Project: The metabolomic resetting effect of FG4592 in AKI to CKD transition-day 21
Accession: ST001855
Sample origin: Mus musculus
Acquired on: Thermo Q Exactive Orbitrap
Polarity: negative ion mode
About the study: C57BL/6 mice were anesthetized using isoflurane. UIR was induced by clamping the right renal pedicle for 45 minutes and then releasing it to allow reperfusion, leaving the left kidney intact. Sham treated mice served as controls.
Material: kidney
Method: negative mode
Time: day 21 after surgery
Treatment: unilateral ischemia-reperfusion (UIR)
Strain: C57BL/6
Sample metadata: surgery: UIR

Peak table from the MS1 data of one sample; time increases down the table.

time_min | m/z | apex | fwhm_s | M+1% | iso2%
10.85 | 421.187 | 4.7e5 | 3 | 25 | -
10.85 | 87.007 | 3.8e5 | 15 | - | -
10.85 | 173.045 | 5.2e4 | 24 | - | -
10.85 | 121.943 | 3.4e4 | 39 | - | -
10.85 | 265.145 | 2.4e4 | 10 | - | -
10.86 | 329.115 | 7.7e4 | 3 | - | -
10.86 | 438.178 | 3.8e4 | 3 | - | -
10.86 | 189.030 | 2.9e4 | 28 | - | -
10.86 | 198.076 | 2.5e4 | 36 | - | -
10.86 | 127.075 | 2.4e4 | 3 | - | -
10.86 | 132.029 | 3.2e4 | 16 | - | -
10.86 | 137.965 | 2.7e4 | 18 | - | -
10.87 | 125.898 | 4.3e4 | 6 | - | -
10.87 | 309.171 | 2.6e4 | 7 | - | -
10.88 | 138.001 | 2.6e4 | 28 | - | -
10.88 | 309.207 | 2.4e4 | 11 | - | -
10.89 | 137.023 | 3.2e5 | 37 | - | -
10.89 | 176.034 | 4.3e4 | 8 | - | -
10.89 | 184.915 | 2.4e4 | 17 | - | -
10.90 | 119.034 | 1.3e5 | 100 | - | -
10.90 | 351.218 | 4.0e4 | 10 | - | -
10.90 | 352.037 | 2.4e4 | 9 | - | -
10.91 | 135.970 | 3.9e5 | 58 | - | -
10.91 | 142.923 | 1.8e5 | 18 | - | -
10.91 | 271.109 | 1.3e5 | 3 | 20 | -
10.91 | 129.974 | 8.4e4 | 119 | - | -
10.91 | 102.955 | 6.9e4 | 107 | - | -
10.91 | 150.000 | 4.1e4 | 4 | - | -
10.91 | 248.960 | 4.0e4 | 68 | - | -
10.91 | 274.881 | 2.4e4 | 13 | - | -
10.91 | 195.905 | 3.9e5 | 73 | - | -
10.91 | 134.898 | 2.9e4 | 5 | - | -
10.91 | 253.098 | 2.4e4 | 2 | - | -
10.92 | 131.034 | 2.6e5 | 18 | - | -
10.92 | 116.024 | 3.0e4 | 13 | - | -
10.93 | 140.009 | 2.8e4 | 8 | - | -
10.93 | 213.149 | 6.5e4 | 17 | - | -
10.94 | 438.217 | 2.7e4 | 22 | - | -
10.95 | 151.025 | 3.0e5 | 4 | - | -
10.95 | 196.902 | 1.0e5 | 66 | - | -
